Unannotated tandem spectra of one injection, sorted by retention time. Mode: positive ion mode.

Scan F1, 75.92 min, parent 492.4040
```
mz=123.0966 relInt=2
mz=139.0813 relInt=3
mz=195.1679 relInt=2
mz=221.1807 relInt=3
mz=284.7786 relInt=4
mz=307.1316 relInt=2
mz=310.3470 relInt=4
mz=321.2531 relInt=2
mz=325.2552 relInt=4
mz=405.3345 relInt=5
mz=407.1966 relInt=2
mz=414.1207 relInt=5
mz=417.3052 relInt=2
mz=432.3390 relInt=14
mz=433.3048 relInt=3
mz=434.4576 relInt=10
mz=435.4395 relInt=2
mz=447.4253 relInt=100
mz=450.3867 relInt=3
mz=451.4877 relInt=3
mz=456.3668 relInt=2
mz=459.9165 relInt=6
mz=466.0816 relInt=2
mz=474.4449 relInt=48
mz=475.5192 relInt=21
mz=480.2579 relInt=3
mz=483.9343 relInt=7
mz=484.5858 relInt=3
```

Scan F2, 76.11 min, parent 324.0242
```
mz=123.1028 relInt=4
mz=164.0423 relInt=6
mz=178.0268 relInt=8
mz=179.0518 relInt=5
mz=180.0670 relInt=6
mz=204.1646 relInt=5
mz=210.2619 relInt=8
mz=222.1636 relInt=5
mz=242.2102 relInt=4
mz=251.2072 relInt=9
mz=253.3133 relInt=6
mz=261.2910 relInt=4
mz=263.1813 relInt=24
mz=264.0034 relInt=85
mz=265.0986 relInt=97
mz=266.1393 relInt=28
mz=267.1413 relInt=9
mz=268.2679 relInt=7
mz=277.3104 relInt=8
mz=278.3208 relInt=8
mz=279.2632 relInt=14
mz=288.2712 relInt=17
mz=292.2269 relInt=6
mz=296.1761 relInt=4
mz=305.3047 relInt=38
mz=306.2863 relInt=100
mz=307.2348 relInt=25
mz=308.1427 relInt=7
```

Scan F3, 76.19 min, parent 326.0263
```
mz=123.0365 relInt=2
mz=132.1321 relInt=3
mz=159.1570 relInt=3
mz=179.1486 relInt=3
mz=183.1089 relInt=5
mz=199.9186 relInt=3
mz=212.2536 relInt=5
mz=219.2660 relInt=2
mz=224.1120 relInt=3
mz=227.0783 relInt=3
mz=252.3192 relInt=5
mz=266.0377 relInt=100
mz=267.0454 relInt=50
mz=268.1482 relInt=5
mz=269.2935 relInt=5
mz=270.1664 relInt=3
mz=282.1602 relInt=4
mz=283.1906 relInt=2
mz=284.2993 relInt=8
mz=290.0479 relInt=2
mz=291.1532 relInt=3
mz=298.2773 relInt=9
mz=305.8018 relInt=5
mz=307.3453 relInt=11
mz=308.2952 relInt=48
mz=309.3003 relInt=18
```

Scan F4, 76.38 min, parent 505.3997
```
mz=221.1139 relInt=6
mz=357.3150 relInt=6
mz=373.2777 relInt=6
mz=377.4407 relInt=9
mz=378.0479 relInt=6
mz=393.3510 relInt=6
mz=395.2872 relInt=6
mz=408.3447 relInt=8
mz=417.2222 relInt=7
mz=420.5052 relInt=7
mz=439.8001 relInt=8
mz=440.4063 relInt=6
mz=442.8510 relInt=9
mz=445.4842 relInt=34
mz=446.3923 relInt=8
mz=447.3651 relInt=43
mz=448.2851 relInt=8
mz=451.5193 relInt=6
mz=459.4486 relInt=10
mz=460.2552 relInt=6
mz=462.2075 relInt=8
mz=467.0114 relInt=12
mz=469.5318 relInt=25
mz=478.2610 relInt=8
mz=487.4234 relInt=100
mz=488.3875 relInt=54
mz=496.0638 relInt=22
mz=497.4389 relInt=43
```

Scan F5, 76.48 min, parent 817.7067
```
mz=183.9959 relInt=100
mz=184.9754 relInt=21
mz=186.0580 relInt=6
mz=757.7639 relInt=2
mz=799.8101 relInt=27
```

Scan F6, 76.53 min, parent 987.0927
```
mz=350.0058 relInt=8
mz=355.2522 relInt=10
mz=405.3444 relInt=8
mz=434.1830 relInt=9
mz=579.3646 relInt=21
mz=597.6513 relInt=11
mz=618.7286 relInt=9
mz=661.6421 relInt=6
mz=687.9497 relInt=9
mz=694.0838 relInt=8
mz=717.0248 relInt=6
mz=741.9308 relInt=5
mz=776.6348 relInt=14
mz=800.1876 relInt=9
mz=815.6951 relInt=7
mz=825.9814 relInt=6
mz=843.5922 relInt=14
mz=855.9742 relInt=13
mz=865.9097 relInt=16
mz=902.0552 relInt=6
mz=927.7759 relInt=11
mz=928.8055 relInt=11
mz=942.3688 relInt=6
mz=951.5320 relInt=5
mz=952.2781 relInt=12
mz=969.2538 relInt=71
mz=970.1874 relInt=100
mz=978.7009 relInt=12
```

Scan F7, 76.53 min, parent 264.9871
```
mz=133.1419 relInt=2
mz=221.9928 relInt=11
mz=222.9769 relInt=100
mz=223.9782 relInt=73
mz=224.9789 relInt=42
mz=247.9727 relInt=3
mz=264.9867 relInt=39
```

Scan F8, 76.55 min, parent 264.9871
```
mz=100.0837 relInt=6
mz=101.1370 relInt=4
mz=131.0655 relInt=8
mz=132.1388 relInt=79
mz=133.0568 relInt=93
mz=134.1276 relInt=29
mz=140.1640 relInt=4
mz=147.1418 relInt=5
mz=149.0466 relInt=20
mz=151.2000 relInt=5
mz=166.1706 relInt=12
mz=177.1572 relInt=4
mz=178.1342 relInt=5
mz=179.1750 relInt=7
mz=181.0366 relInt=12
mz=191.1285 relInt=4
mz=193.1776 relInt=6
mz=205.1821 relInt=12
mz=206.1971 relInt=10
mz=207.1745 relInt=11
mz=208.1934 relInt=5
mz=219.2060 relInt=20
mz=223.1524 relInt=7
mz=224.1318 relInt=4
mz=237.0890 relInt=4
mz=246.2334 relInt=10
mz=247.2094 relInt=100
mz=248.1633 relInt=9
```

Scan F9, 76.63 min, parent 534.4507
```
mz=171.1069 relInt=5
mz=293.2563 relInt=8
mz=311.2926 relInt=8
mz=329.3842 relInt=6
mz=345.2475 relInt=9
mz=364.3901 relInt=7
mz=385.2647 relInt=6
mz=387.3136 relInt=8
mz=412.1516 relInt=6
mz=435.3416 relInt=6
mz=439.1751 relInt=8
mz=447.5444 relInt=6
mz=449.9420 relInt=10
mz=452.5075 relInt=5
mz=458.3785 relInt=6
mz=461.1636 relInt=6
mz=464.4357 relInt=7
mz=474.3343 relInt=57
mz=475.2946 relInt=9
mz=476.4158 relInt=29
mz=477.1643 relInt=13
mz=492.5223 relInt=7
mz=498.4778 relInt=19
mz=499.3085 relInt=11
mz=505.3260 relInt=8
mz=516.4603 relInt=100
mz=517.5233 relInt=88
mz=525.7730 relInt=17
```

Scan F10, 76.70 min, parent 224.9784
```
mz=108.9781 relInt=3
mz=111.0645 relInt=3
mz=126.1278 relInt=7
mz=127.1656 relInt=7
mz=140.1783 relInt=6
mz=147.0906 relInt=3
mz=154.1214 relInt=8
mz=163.1890 relInt=5
mz=165.1788 relInt=23
mz=167.0275 relInt=10
mz=169.1167 relInt=4
mz=179.1134 relInt=79
mz=182.1503 relInt=16
mz=183.1480 relInt=36
mz=184.0691 relInt=11
mz=189.1876 relInt=26
mz=197.0061 relInt=3
mz=207.1505 relInt=100
mz=208.1086 relInt=9
mz=208.9338 relInt=5
```

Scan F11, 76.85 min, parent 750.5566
```
mz=184.0670 relInt=58
mz=185.0311 relInt=18
mz=186.1352 relInt=8
mz=304.2957 relInt=5
mz=339.3959 relInt=8
mz=359.3828 relInt=7
mz=364.3672 relInt=82
mz=365.3765 relInt=5
mz=387.3296 relInt=21
mz=390.2931 relInt=100
mz=392.3712 relInt=11
mz=410.6520 relInt=7
mz=451.8132 relInt=8
mz=568.6111 relInt=7
mz=604.7216 relInt=9
mz=609.7513 relInt=29
mz=626.7539 relInt=63
mz=661.5968 relInt=8
mz=663.6393 relInt=10
mz=673.6388 relInt=5
mz=690.3463 relInt=7
mz=692.7050 relInt=7
mz=702.4222 relInt=5
mz=707.7079 relInt=6
mz=714.8826 relInt=5
mz=716.0630 relInt=5
mz=732.5406 relInt=49
mz=733.4899 relInt=20
```

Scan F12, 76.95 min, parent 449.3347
```
mz=85.0865 relInt=27
mz=86.0938 relInt=18
mz=99.1370 relInt=11
mz=141.0704 relInt=58
mz=142.0583 relInt=44
mz=143.1686 relInt=18
mz=178.9541 relInt=5
mz=287.3076 relInt=8
mz=289.3296 relInt=29
mz=290.1324 relInt=51
mz=291.2003 relInt=58
mz=297.3515 relInt=7
mz=307.3301 relInt=11
mz=308.1883 relInt=29
mz=309.2872 relInt=32
mz=337.1787 relInt=9
mz=361.4373 relInt=7
mz=373.3422 relInt=6
mz=375.4002 relInt=9
mz=389.4026 relInt=33
mz=390.3764 relInt=13
mz=391.2062 relInt=31
mz=405.2157 relInt=6
mz=413.3788 relInt=9
mz=414.3987 relInt=6
mz=431.3974 relInt=100
mz=432.3755 relInt=23
mz=433.3006 relInt=10
```

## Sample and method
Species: Homo sapiens
Acquired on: LTQ Orbitrap Velos
Treatment: icMERS-CoV infection
Method: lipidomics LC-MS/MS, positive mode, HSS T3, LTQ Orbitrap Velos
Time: 48 h
Material: primary lung fibroblasts
Data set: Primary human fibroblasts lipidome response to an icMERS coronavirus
